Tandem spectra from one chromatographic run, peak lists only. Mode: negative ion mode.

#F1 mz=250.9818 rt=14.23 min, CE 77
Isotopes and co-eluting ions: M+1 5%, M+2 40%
strong (>30%): 64.2025 67.3520 96.1477 194.1631 225.1282 234.0590

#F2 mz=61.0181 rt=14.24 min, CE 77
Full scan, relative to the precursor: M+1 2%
strong (>30%): 61.0182

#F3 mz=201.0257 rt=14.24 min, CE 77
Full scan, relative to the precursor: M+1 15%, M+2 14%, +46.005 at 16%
strong (>30%): 59.0139
medium (5-30%): 129.7075 157.0362 201.0263

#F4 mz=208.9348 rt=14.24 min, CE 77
strong (>30%): 54.1055 75.0024 91.0971 107.1019 158.6534 173.4537 180.2604

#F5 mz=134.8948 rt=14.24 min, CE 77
strong (>30%): 134.8948
medium (5-30%): 63.0384 99.9262
weak (<5%): 63.8955

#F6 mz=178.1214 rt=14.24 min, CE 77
strong (>30%): 135.0960 136.1000
medium (5-30%): 42.0180 178.1222

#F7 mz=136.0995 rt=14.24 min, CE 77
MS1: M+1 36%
strong (>30%): 136.0995
medium (5-30%): 119.0175
weak (<5%): 66.0692 75.1103 75.9602 91.8937 95.9097 131.9496

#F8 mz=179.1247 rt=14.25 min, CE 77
strong (>30%): 136.0995
medium (5-30%): 179.1249
weak (<5%): 42.0179 162.0983

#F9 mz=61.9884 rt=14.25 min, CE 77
strong (>30%): 61.9884
medium (5-30%): 45.9935

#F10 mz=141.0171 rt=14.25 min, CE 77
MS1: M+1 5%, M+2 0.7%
strong (>30%): 59.0139

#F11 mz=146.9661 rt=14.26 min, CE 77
strong (>30%): 61.9885
weak (<5%): 45.9935 129.0199

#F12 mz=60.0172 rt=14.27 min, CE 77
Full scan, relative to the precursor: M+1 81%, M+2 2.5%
strong (>30%): 60.0173

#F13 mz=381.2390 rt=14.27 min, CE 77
strong (>30%): 136.0996 179.1246
medium (5-30%): 110.9372 152.8712

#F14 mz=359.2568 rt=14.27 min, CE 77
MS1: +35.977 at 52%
strong (>30%): 75.2931 86.2957 90.6007 136.1000 179.1252 322.4339

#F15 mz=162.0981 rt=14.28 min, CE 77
strong (>30%): 42.0179
medium (5-30%): 48.8060 73.9061 118.5536 162.0983

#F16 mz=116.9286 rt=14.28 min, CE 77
strong (>30%): 73.0297 99.9260 116.9287

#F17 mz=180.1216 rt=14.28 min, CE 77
strong (>30%): 109.6668 136.0997 137.0968
medium (5-30%): 84.2740

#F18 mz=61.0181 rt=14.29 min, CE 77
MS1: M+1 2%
strong (>30%): 61.0181

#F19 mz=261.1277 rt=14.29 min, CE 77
strong (>30%): 136.0995
medium (5-30%): 51.7747 59.1535 59.2802 77.0034 100.3017 127.7962 179.1241

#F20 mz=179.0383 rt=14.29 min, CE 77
strong (>30%): 136.0996
medium (5-30%): 42.0179

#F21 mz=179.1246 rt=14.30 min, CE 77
strong (>30%): 136.0995
medium (5-30%): 42.0179 179.1247
weak (<5%): 162.0981

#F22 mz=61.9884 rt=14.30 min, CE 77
strong (>30%): 61.9884
medium (5-30%): 45.9935

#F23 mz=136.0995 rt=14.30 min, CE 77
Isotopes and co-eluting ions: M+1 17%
strong (>30%): 136.0996
weak (<5%): 42.7507 59.4274 72.2209 91.0504 98.7847 121.8433 131.3679

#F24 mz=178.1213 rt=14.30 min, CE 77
strong (>30%): 135.0960
medium (5-30%): 42.0179 136.0995 178.1233
weak (<5%): 55.9770 82.9986 161.9998

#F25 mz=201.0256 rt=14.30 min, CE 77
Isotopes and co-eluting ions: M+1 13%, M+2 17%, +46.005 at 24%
strong (>30%): 59.0139
medium (5-30%): 49.6860 53.8289 56.1510 60.8001 61.6337 79.8093

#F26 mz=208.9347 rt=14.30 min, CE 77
strong (>30%): 88.0205 90.9797 104.1085 144.8230 151.0400

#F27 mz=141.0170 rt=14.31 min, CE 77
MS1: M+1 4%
strong (>30%): 59.0139

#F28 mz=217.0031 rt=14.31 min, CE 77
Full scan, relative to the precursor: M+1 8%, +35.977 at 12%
strong (>30%): 59.0138 174.9922
medium (5-30%): 74.9932 217.0022

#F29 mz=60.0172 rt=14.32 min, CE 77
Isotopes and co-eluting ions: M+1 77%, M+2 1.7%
strong (>30%): 60.0173

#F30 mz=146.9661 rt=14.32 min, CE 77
strong (>30%): 61.9884
weak (<5%): 40.7338 43.8234 45.9936 129.0192

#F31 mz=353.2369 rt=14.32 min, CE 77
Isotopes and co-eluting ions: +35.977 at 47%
strong (>30%): 92.8786 131.0823 282.8664 322.9634

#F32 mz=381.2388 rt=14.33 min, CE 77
strong (>30%): 136.0996 179.1252
medium (5-30%): 76.0225 234.1942

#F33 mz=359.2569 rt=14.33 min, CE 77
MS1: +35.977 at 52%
strong (>30%): 136.0994 149.0524 169.9070 218.9654 267.2865

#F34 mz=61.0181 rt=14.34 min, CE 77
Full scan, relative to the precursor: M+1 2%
strong (>30%): 61.0181
weak (<5%): 60.9933

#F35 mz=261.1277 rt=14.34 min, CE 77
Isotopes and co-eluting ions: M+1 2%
strong (>30%): 136.0995
medium (5-30%): 87.4524 87.5391 179.1256 224.2056

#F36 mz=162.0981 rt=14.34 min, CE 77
strong (>30%): 42.0180 43.9749 63.9986 82.9199 112.8979 116.8533 162.0984

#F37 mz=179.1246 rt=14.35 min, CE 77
strong (>30%): 136.0996
medium (5-30%): 42.0179 179.1248
weak (<5%): 162.0982

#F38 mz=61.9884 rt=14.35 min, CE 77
strong (>30%): 61.9885
medium (5-30%): 45.9935

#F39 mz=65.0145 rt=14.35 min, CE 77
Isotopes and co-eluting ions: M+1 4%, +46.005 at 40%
strong (>30%): 65.0146

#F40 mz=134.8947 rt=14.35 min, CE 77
strong (>30%): 134.8950
medium (5-30%): 62.9526 99.9260

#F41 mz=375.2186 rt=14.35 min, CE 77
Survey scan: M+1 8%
strong (>30%): 131.0830 136.1000 179.1257
medium (5-30%): 50.3653 53.1079 62.2162 72.6544 73.1718 79.1993 168.7555 201.4749

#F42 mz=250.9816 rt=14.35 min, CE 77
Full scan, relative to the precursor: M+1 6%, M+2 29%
strong (>30%): 58.1374 75.5653 112.7444 164.7377 180.0303 187.1435

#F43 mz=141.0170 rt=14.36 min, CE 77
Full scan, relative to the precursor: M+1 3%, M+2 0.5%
strong (>30%): 59.0139

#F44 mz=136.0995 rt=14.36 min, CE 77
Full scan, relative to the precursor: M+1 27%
strong (>30%): 136.0995
medium (5-30%): 55.9515 119.0174

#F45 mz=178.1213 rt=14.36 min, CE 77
strong (>30%): 135.0963
medium (5-30%): 42.0178 44.1557 55.7471 72.8213 95.5049 124.2908 136.0996

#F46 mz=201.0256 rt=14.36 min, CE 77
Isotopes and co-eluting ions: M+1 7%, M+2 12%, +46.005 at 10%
strong (>30%): 59.0140
medium (5-30%): 100.0702 157.0360 201.0266

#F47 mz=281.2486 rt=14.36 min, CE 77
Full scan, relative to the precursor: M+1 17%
strong (>30%): 281.2491
medium (5-30%): 108.4542

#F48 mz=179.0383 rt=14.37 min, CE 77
strong (>30%): 136.0996
medium (5-30%): 42.0179

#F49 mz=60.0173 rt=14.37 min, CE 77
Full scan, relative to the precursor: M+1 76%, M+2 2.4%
strong (>30%): 60.0173

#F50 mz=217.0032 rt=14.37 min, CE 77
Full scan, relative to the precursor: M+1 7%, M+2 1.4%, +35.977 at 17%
strong (>30%): 59.0139
medium (5-30%): 174.9931 217.0023
weak (<5%): 124.8774

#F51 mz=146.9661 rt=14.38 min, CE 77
strong (>30%): 61.9885
weak (<5%): 45.9935

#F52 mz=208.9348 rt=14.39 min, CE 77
strong (>30%): 67.8158 77.9873 82.6509 90.5891 106.2116 133.7795 141.7914

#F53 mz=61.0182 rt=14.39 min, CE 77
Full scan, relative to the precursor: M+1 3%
strong (>30%): 61.0181

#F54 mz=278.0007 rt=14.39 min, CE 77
strong (>30%): 54.9233 90.7455 101.2683 109.1670

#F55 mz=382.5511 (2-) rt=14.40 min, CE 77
strong (>30%): 96.7323 101.0912 103.0394 121.6687 134.0479 178.9306 375.8131

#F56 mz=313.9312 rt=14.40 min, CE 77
strong (>30%): 61.9885
medium (5-30%): 50.7194 58.9944 91.4027 283.2243

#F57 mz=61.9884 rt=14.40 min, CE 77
strong (>30%): 61.9885
medium (5-30%): 45.9935

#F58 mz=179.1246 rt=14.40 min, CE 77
strong (>30%): 136.0996
medium (5-30%): 42.0180 179.1251

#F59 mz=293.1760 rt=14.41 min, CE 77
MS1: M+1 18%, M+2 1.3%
strong (>30%): 220.1475 221.1543 236.1042
medium (5-30%): 91.0178 192.1170 274.8819

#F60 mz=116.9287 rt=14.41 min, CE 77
strong (>30%): 99.9259 116.9288
medium (5-30%): 73.0295

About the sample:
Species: Escherichia coli
MS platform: Thermo Orbitrap Exploris 240
Strain: clinical isolate
Time: 2 h
Dose: 4x MIC
Material: bacterial cell pellet
Dataset: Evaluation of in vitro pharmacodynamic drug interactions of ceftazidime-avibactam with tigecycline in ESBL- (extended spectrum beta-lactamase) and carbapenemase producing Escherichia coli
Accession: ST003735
